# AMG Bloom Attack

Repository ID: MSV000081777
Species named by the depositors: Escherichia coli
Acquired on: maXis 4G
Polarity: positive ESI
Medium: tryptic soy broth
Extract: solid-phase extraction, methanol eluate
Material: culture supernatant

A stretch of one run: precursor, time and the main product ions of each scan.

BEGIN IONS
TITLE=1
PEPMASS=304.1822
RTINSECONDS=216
162.096 5
168.043 6
177.080 3
190.085 3
191.062 3
191.089 4
208.132 8
218.079 12
219.085 8
247.117 3
248.123 41
249.127 4
275.147 10
304.184 100
END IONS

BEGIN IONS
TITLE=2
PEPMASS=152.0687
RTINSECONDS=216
101.027 23
109.011 15
112.013 14
114.030 23
117.037 22
120.054 14
122.074 12
123.038 20
123.083 24
129.053 100
132.032 23
138.010 18
138.058 36
150.065 13
END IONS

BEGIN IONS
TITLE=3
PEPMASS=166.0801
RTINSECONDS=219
84.954 46
102.979 11
103.048 14
107.066 10
120.075 100
122.028 8
122.076 7
123.014 7
123.086 11
124.077 9
131.055 8
147.085 7
153.132 8
166.082 25
END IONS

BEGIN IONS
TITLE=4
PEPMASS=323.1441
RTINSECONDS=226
86.095 15
98.985 16
151.131 6
170.994 7
188.098 6
196.132 8
197.125 5
213.164 7
244.130 13
260.117 6
276.144 13
282.222 6
317.100 21
323.146 100
END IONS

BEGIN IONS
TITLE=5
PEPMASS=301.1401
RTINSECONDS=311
96.099 7
132.961 12
137.120 8
171.012 9
177.830 9
187.007 8
209.865 8
211.085 9
248.104 10
257.174 9
273.176 9
275.154 8
299.063 11
301.144 100
END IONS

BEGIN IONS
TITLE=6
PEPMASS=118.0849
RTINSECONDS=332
76.930 17
92.945 5
94.004 7
94.944 7
97.026 9
104.936 6
106.015 7
112.963 10
118.085 100
END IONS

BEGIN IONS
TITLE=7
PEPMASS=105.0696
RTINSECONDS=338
77.036 8
95.051 7
103.052 10
105.068 100
END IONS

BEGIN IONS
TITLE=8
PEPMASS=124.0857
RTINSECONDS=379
83.059 14
84.960 6
106.072 21
107.075 6
124.085 100
END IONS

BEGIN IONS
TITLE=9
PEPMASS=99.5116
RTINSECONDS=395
88.006 26
97.007 100
98.007 9
99.515 13
END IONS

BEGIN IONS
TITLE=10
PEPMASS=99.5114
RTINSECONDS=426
74.933 8
88.002 23
88.027 14
88.993 16
96.011 13
97.009 100
97.056 14
END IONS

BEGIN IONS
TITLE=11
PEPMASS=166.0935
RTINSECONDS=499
95.086 9
107.046 7
120.042 9
120.080 100
123.095 6
124.060 7
124.086 92
125.072 6
125.096 9
129.053 6
147.087 5
148.083 7
166.095 86
END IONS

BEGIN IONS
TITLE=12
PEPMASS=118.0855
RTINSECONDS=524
94.947 10
112.959 13
118.088 100
END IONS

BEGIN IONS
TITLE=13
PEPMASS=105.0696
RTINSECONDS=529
103.060 15
105.070 100
END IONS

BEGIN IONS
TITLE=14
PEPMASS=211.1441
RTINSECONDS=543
83.078 7
125.093 5
138.126 14
141.063 8
154.069 13
166.087 5
168.082 9
170.174 9
195.057 5
211.147 100
END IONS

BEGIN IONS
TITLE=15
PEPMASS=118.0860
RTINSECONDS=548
118.085 100
118.125 10
END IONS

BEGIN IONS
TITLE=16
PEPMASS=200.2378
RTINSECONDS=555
86.053 10
97.104 13
105.071 13
135.117 8
185.064 9
200.239 100
END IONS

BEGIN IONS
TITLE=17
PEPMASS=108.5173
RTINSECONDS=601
79.002 13
84.998 8
86.005 14
87.003 79
88.003 55
95.009 22
96.009 78
97.009 100
98.011 16
99.014 10
104.017 8
105.014 16
106.015 68
107.009 14
END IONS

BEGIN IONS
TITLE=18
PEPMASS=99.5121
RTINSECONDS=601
79.000 5
87.005 4
88.003 37
89.002 8
92.948 4
96.009 4
97.009 100
98.005 7
END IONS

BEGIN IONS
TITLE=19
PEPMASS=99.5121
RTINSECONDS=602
74.938 3
78.998 7
87.004 18
88.004 54
89.002 7
89.037 2
90.949 4
96.008 19
97.009 100
98.008 19
END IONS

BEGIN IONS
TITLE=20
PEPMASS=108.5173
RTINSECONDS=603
77.999 2
86.007 7
87.004 83
95.012 11
96.009 100
97.009 7
98.014 4
98.943 2
100.012 3
105.014 9
106.016 10
END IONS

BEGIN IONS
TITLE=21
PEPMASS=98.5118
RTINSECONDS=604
77.999 6
86.005 12
87.004 80
88.005 5
90.948 2
95.982 2
96.009 100
97.009 22
END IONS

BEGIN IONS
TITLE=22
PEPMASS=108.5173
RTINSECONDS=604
77.998 5
86.006 11
87.004 100
95.011 16
96.009 91
97.011 3
98.015 2
99.014 3
99.951 3
104.019 3
105.013 9
106.014 3
END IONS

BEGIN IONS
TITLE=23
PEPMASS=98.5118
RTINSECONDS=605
78.000 2
79.018 3
82.995 2
86.006 2
87.004 100
87.072 2
90.949 3
95.011 3
96.010 77
97.010 6
END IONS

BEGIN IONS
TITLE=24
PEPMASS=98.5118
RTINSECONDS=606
77.998 5
86.005 7
87.004 92
88.005 4
90.945 4
95.012 4
96.009 100
97.007 3
END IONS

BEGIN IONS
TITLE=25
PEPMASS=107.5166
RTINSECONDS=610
78.004 15
86.006 78
87.003 100
95.011 64
95.981 8
96.008 46
96.107 11
97.027 14
105.011 14
106.016 12
END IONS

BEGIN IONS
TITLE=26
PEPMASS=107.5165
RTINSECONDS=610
77.996 8
86.005 100
87.003 46
88.935 9
90.945 17
93.018 6
95.006 24
96.006 16
96.122 7
97.012 7
99.011 8
99.943 6
104.016 8
END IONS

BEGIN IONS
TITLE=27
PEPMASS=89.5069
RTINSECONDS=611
77.998 6
86.005 2
87.004 100
END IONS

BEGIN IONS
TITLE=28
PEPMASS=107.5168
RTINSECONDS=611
77.998 7
86.007 74
87.004 66
90.947 6
95.009 100
96.007 46
96.070 6
97.932 6
98.013 6
99.946 5
104.015 22
105.014 6
END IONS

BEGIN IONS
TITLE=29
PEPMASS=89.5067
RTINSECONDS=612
77.998 7
82.995 2
86.005 3
87.004 100
88.005 2
END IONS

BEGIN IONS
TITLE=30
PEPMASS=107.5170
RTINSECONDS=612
77.004 7
82.997 6
86.005 100
87.003 21
88.930 10
89.936 9
89.997 7
93.021 6
95.011 39
96.008 46
97.011 7
98.014 15
104.015 5
105.000 4
END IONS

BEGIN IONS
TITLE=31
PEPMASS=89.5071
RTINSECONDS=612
77.999 8
86.005 3
87.004 100
END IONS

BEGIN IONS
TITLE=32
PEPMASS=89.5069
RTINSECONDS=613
77.999 8
86.004 6
87.004 100
END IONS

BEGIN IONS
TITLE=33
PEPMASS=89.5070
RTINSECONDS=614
77.999 6
86.007 4
87.004 100
END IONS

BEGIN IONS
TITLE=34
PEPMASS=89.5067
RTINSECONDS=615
77.999 5
86.006 3
87.003 100
END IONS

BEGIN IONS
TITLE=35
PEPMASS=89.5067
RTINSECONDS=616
77.998 4
86.005 4
87.004 100
END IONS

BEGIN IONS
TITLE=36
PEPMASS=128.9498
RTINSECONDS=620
78.995 53
82.063 55
85.946 49
86.956 45
88.956 100
89.939 49
90.948 49
96.997 78
99.008 53
99.043 55
113.967 51
118.966 65
120.963 53
128.952 67
END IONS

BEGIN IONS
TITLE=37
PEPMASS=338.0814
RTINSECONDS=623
84.961 13
141.997 9
154.984 7
165.978 10
212.993 8
269.061 8
271.071 24
285.055 18
313.066 10
314.063 9
315.065 100
317.099 9
331.103 8
333.064 8
END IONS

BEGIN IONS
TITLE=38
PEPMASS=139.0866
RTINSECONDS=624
76.935 12
85.027 11
95.051 13
99.948 44
102.947 13
108.067 18
110.082 10
111.097 19
111.971 9
118.944 15
121.074 53
125.961 9
133.928 12
139.089 100
END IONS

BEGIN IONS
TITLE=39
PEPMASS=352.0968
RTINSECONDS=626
181.134 22
197.135 14
211.016 15
229.018 19
240.990 15
269.053 13
283.075 13
284.091 15
285.089 23
287.034 20
329.031 17
329.080 100
329.170 14
330.085 23
END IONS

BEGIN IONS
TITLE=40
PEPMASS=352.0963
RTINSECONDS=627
124.081 13
125.078 11
139.979 13
243.007 20
253.072 11
282.980 15
285.096 23
301.049 13
311.042 14
325.844 11
328.082 23
329.077 100
346.114 12
347.093 11
END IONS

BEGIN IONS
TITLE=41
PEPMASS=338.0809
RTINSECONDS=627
128.960 15
195.111 19
197.014 14
267.054 11
268.866 11
270.076 12
271.073 24
287.072 15
294.855 10
296.849 13
315.028 12
315.063 100
331.124 21
333.075 14
END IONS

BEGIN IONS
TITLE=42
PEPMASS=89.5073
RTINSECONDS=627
78.001 3
86.007 5
86.935 4
87.003 100
87.063 7
87.089 6
END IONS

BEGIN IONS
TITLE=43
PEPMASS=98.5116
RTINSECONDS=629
74.941 4
87.003 100
88.954 6
90.948 3
95.012 7
96.007 20
96.128 3
END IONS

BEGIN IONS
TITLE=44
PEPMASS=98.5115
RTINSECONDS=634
87.004 54
95.015 9
96.009 100
END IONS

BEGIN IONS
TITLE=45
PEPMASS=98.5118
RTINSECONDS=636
86.006 3
87.004 81
90.947 5
95.011 9
96.009 100
97.007 4
END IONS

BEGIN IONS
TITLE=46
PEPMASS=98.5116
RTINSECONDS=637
86.000 7
87.004 72
88.006 6
88.022 6
95.016 7
96.008 100
96.099 3
END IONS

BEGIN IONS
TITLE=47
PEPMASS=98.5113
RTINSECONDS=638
77.997 4
80.973 6
86.006 5
87.003 100
90.011 5
96.009 83
96.118 7
END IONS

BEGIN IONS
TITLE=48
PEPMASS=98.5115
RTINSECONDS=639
77.999 19
86.012 9
87.004 91
87.076 8
90.943 15
95.009 9
96.009 100
97.008 10
END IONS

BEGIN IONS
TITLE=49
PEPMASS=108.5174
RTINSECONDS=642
77.998 6
87.004 100
95.014 6
96.008 33
99.099 4
99.947 6
105.016 17
END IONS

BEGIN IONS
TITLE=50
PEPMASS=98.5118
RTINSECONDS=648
87.004 100
90.910 9
95.982 9
96.011 49
97.011 5
END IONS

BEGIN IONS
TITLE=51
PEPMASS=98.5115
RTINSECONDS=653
86.006 9
87.005 100
96.007 31
END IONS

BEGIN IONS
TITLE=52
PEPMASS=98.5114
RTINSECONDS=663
80.014 7
87.004 100
95.013 13
96.009 59
END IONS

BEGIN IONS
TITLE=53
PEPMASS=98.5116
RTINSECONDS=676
87.003 66
88.005 12
96.009 100
97.008 23
END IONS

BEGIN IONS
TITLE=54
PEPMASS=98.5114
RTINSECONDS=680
77.998 7
87.004 100
88.006 9
96.010 69
97.010 11
END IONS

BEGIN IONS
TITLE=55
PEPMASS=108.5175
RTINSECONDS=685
77.003 3
77.996 14
85.009 4
86.009 8
87.004 100
96.009 63
97.012 4
98.011 4
99.014 6
105.016 5
END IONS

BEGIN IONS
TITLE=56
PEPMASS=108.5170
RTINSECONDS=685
86.000 5
87.003 70
94.987 6
95.012 12
96.008 100
98.016 5
98.885 4
99.011 5
105.013 9
106.016 11
END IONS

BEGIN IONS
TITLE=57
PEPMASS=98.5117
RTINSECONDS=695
87.004 100
95.012 12
96.007 87
96.993 10
END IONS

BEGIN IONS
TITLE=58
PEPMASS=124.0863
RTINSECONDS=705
83.058 5
107.072 8
115.964 7
124.085 100
END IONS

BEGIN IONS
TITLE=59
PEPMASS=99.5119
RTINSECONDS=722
74.938 7
88.004 29
90.947 4
94.946 5
97.008 100
98.010 24
END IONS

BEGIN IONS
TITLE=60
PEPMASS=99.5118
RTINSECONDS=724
74.937 3
83.997 3
87.006 5
88.003 24
90.948 2
96.926 4
97.009 100
98.006 10
END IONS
